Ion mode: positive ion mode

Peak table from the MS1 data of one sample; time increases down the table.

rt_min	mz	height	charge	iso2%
0.71	512.784	2.8e1	-	-
0.71	156.019	2.3e1	-	-
0.71	110.267	2.0e1	-	-
0.71	113.972	1.7e1	-	-
0.72	256.935	8.5e1	-	-
0.72	674.771	8.5e1	-	-
0.72	528.844	8.0e1	-	-
0.72	610.844	6.9e1	-	-
0.72	755.787	6.9e1	-	-
0.72	412.900	6.5e1	-	-
0.72	300.889	6.4e1	-	-
0.72	556.820	6.3e1	-	-
0.72	583.856	5.8e1	-	-
0.72	496.879	5.4e1	-	-
0.72	615.821	5.3e1	-	-
0.72	442.849	5.3e1	-	-
0.72	301.891	5.2e1	-	-
0.72	110.321	4.5e1	-	-
0.72	105.008	4.1e1	-	-
0.72	116.994	3.8e1	-	-
0.72	110.683	3.4e1	-	-
0.72	815.732	3.3e1	-	-
0.72	328.884	3.1e1	-	-
0.72	369.853	2.9e1	-	-
0.72	897.717	2.7e1	-	-
0.72	145.944	2.6e1	-	-
0.72	329.878	2.2e1	-	-
0.73	527.844	8.7e1	-	-
0.73	498.873	6.3e1	-	-
0.73	285.881	5.7e1	-	-
0.73	754.812	5.0e1	-	-
0.73	117.953	5.0e1	-	-
0.73	529.838	4.9e1	-	-
0.73	475.754	4.7e1	-	-
0.73	263.924	3.6e1	-	-
0.73	115.993	3.1e1	-	-
0.73	110.770	2.0e1	-	-
0.73	770.773	1.9e1	-	-
0.73	560.804	1.9e1	-	-
0.74	452.880	5.5e1	-	-
0.74	100.030	5.2e1	-	-
0.74	123.046	4.7e1	-	-
0.74	133.003	3.3e1	-	-
0.78	190.911	7.4e1	-	-
0.79	976.382	8.7e1	-	-
0.79	207.889	6.6e1	-	-
0.79	358.820	6.4e1	-	-
0.83	383.826	8.0e1	-	-
0.83	166.916	7.9e1	-	-
0.84	133.062	4.9e1	-	-
0.85	223.970	6.8e1	-	-
0.85	131.054	8.6e1	-	-
0.85	214.056	7.8e1	-	-
0.85	120.071	6.9e1	-	-
0.86	149.064	7.1e1	-	-
0.86	118.089	3.3e1	-	-
0.93	217.125	7.0e1	-	-
0.93	112.054	6.6e1	-	-
0.93	204.086	4.8e1	-	-
0.93	690.129	4.4e1	-	-
0.93	618.185	3.8e1	-	-
0.93	115.044	3.0e1	-	-
0.94	1408.292	9.0e1	-	-
0.94	174.075	7.7e1	-	-
0.94	514.095	7.7e1	-	-
0.94	332.122	7.2e1	-	-
0.94	152.058	7.0e1	-	-
0.94	381.525	5.9e1	-	-
0.94	322.073	5.3e1	-	-
0.94	1006.225	4.8e1	-	-
0.94	337.070	4.7e1	-	-
0.94	146.093	4.7e1	-	-
0.94	712.140	4.0e1	2	-
0.94	884.189	3.5e1	-	-
0.95	448.141	8.3e1	-	-
0.95	867.705	5.7e1	-	-
0.95	576.065	5.6e1	-	-
0.95	383.810	4.5e1	-	-
0.95	475.150	4.5e1	-	-
0.95	1038.246	3.9e1	-	-
0.95	708.154	3.8e1	-	-
0.95	645.114	2.9e1	-	-
0.96	738.094	8.3e1	-	-
0.96	739.104	8.1e1	1	-
0.96	558.050	5.0e1	-	-
0.96	576.051	4.6e1	-	-
0.96	354.086	4.5e1	-	-
0.96	1550.187	3.5e1	-	-
0.97	1139.148	7.9e1	-	-
0.97	1543.217	6.9e1	-	-
0.97	805.129	5.8e1	-	-
0.97	861.057	4.7e1	-	-
0.97	106.054	2.5e1	-	-
0.97	1566.169	1.8e1	-	-
0.98	499.082	5.7e1	-	-
0.98	1545.202	3.9e1	-	-
0.98	1203.113	3.6e1	-	-
0.98	777.078	3.3e1	-	-
0.98	244.986	3.1e1	-	-
0.99	799.069	6.8e1	-	-
0.99	860.046	4.9e1	-	-
0.99	553.015	4.1e1	-	-
0.99	264.013	3.4e1	-	-
0.99	174.888	1.8e1	-	-
0.99	1220.096	1.7e1	-	-
1.00	1141.161	4.1e1	-	-
1.00	806.105	2.8e1	-	-
1.00	219.020	2.5e1	-	-
1.00	105.114	1.7e1	-	-
1.01	774.062	1.5e1	-	-
1.01	462.151	2.9e1	-	-
1.01	120.071	2.1e1	-	-
1.01	911.951	1.6e1	-	-
1.02	462.159	4.2e1	-	-
1.02	1216.092	2.2e1	-	-
1.02	1559.158	1.9e1	-	-
1.03	776.060	6.3e1	-	-
1.03	739.110	6.1e1	-	-
1.03	837.064	5.6e1	-	-
1.03	805.128	5.4e1	-	-
1.03	1118.129	1.6e1	-	-
1.04	558.046	2.9e1	-	-
1.04	163.062	1.5e1	-	-
1.05	525.621	2.5e1	-	-
1.06	127.042	5.5e1	-	-
1.07	739.097	6.3e1	-	-
1.07	261.031	4.1e1	-	-
1.07	494.989	3.6e1	-	-
1.07	219.023	1.9e1	-	-
1.07	839.034	1.5e1	-	-
1.07	396.013	6.0e1	-	-
1.07	348.053	2.9e1	-	-
1.07	133.061	2.8e1	-	-
1.08	275.984	4.8e1	-	-
1.08	264.013	2.3e1	-	-
1.10	175.119	2.9e1	-	-
1.12	233.971	1.9e1	-	-
1.13	531.032	3.6e1	-	-
1.13	247.037	2.2e1	-	-
1.13	493.985	1.6e1	-	-
1.14	533.031	1.5e1	-	-
1.15	396.010	6.1e1	-	-
1.15	490.156	4.6e1	-	-
1.15	321.947	2.1e1	-	-
1.18	134.048	3.7e1	-	-
1.18	157.015	2.0e1	-	-
1.20	145.050	2.2e1	-	-
1.20	434.986	1.5e1	-	-
1.22	325.031	6.7e1	-	-
1.22	362.984	4.3e1	-	-
1.22	837.049	2.1e1	-	-
1.23	362.978	5.0e1	-	-
1.23	139.005	2.6e1	-	-
1.23	133.059	1.8e1	-	-
1.23	129.021	3.2e1	-	-
1.23	123.054	2.5e1	-	-
1.23	557.091	2.0e1	-	-
1.24	397.023	3.1e1	-	-
1.25	115.042	2.1e1	-	-
1.25	448.142	1.7e1	-	-
1.25	113.967	1.5e1	-	-
1.25	138.061	1.5e1	-	-
1.26	275.983	5.5e1	-	-
1.26	476.133	2.6e1	-	-
1.27	588.029	2.7e1	-	-
1.27	486.007	1.6e1	-	-
1.27	189.036	1.5e1	-	-
1.28	489.157	2.1e1	-	-
1.29	544.041	3.9e1	-	-
1.29	325.101	2.3e1	-	-
1.29	396.019	5.9e1	-	-
1.29	494.997	2.1e1	-	-
1.30	174.075	3.3e1	-	-
1.30	157.016	2.6e1	-	-
1.30	384.067	1.9e1	-	-
1.31	461.180	3.5e1	-	-
1.32	356.143	4.2e1	-	-
1.33	146.094	8.8e1	-	-
1.33	136.063	7.3e1	-	-
1.33	308.078	6.4e1	-	-
1.33	112.055	3.7e1	-	-
1.33	291.114	1.7e1	-	-
1.33	143.040	1.5e1	-	-
1.34	136.065	7.4e1	-	-
1.34	365.085	4.3e1	-	-
1.34	263.013	4.2e1	-	-
1.34	175.116	1.5e1	-	-
1.35	383.058	4.7e1	-	-
1.35	141.963	3.5e1	-	-
1.35	115.045	2.2e1	-	-
1.36	185.003	5.4e1	-	-
1.36	139.003	5.1e1	-	-
1.37	129.022	5.7e1	-	-
1.37	230.987	3.1e1	-	-
1.40	145.013	1.5e1	-	-
1.40	102.060	2.1e1	-	-
1.40	158.958	1.8e1	-	-
1.40	131.037	1.5e1	-	-
1.42	175.025	4.5e1	-	-
1.42	435.937	3.5e1	-	-
